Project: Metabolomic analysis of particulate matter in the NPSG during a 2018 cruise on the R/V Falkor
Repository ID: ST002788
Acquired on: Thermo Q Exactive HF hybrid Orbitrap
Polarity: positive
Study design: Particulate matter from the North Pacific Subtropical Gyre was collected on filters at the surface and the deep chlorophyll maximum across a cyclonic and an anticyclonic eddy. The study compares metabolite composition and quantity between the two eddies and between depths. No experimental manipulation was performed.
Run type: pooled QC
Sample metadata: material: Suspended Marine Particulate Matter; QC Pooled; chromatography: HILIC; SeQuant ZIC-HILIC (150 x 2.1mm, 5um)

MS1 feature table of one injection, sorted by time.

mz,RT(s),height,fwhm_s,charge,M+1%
115.060,754,4.4e4,7,-,-
143.070,756,4.4e4,50,-,-
231.116,756,4.3e4,4,-,-
139.087,756,4.0e4,11,-,-
127.112,756,3.6e4,21,-,-
111.067,757,3.5e4,14,-,-
218.103,757,3.4e4,8,-,-
62.983,758,3.3e4,7,-,-
117.103,759,3.6e4,17,-,-
207.138,759,3.4e4,11,-,-
127.098,760,5.6e4,91,-,-
297.170,760,5.0e4,35,-,-
105.954,760,4.2e4,37,-,-
184.105,760,3.4e4,7,-,-
152.082,761,4.5e4,66,-,-
159.016,761,3.9e4,11,-,-
221.117,761,3.9e4,14,-,-
140.997,761,3.8e4,6,-,-
125.020,761,3.7e4,19,-,-
102.067,761,3.6e4,11,-,-
149.117,761,3.6e4,25,-,-
191.107,761,3.4e4,15,-,-
131.082,762,4.7e4,41,-,-
279.159,762,3.9e4,14,-,-
286.165,762,3.8e4,41,-,-
73.077,762,4.7e4,34,-,-
153.128,762,4.1e4,8,-,-
300.181,762,3.2e4,8,-,-
183.033,763,3.9e4,10,-,-
160.013,764,4.8e4,47,-,-
105.045,765,3.6e4,13,-,-
334.223,766,5.6e4,33,-,-
438.999,766,4.8e4,7,-,-
116.119,766,4.5e4,8,-,-
313.165,766,4.5e4,48,-,-
178.083,766,3.9e4,13,-,-
360.238,766,3.7e4,32,-,-
232.118,766,3.7e4,15,-,-
274.202,766,3.4e4,10,-,-
95.049,767,6.3e4,5,-,-
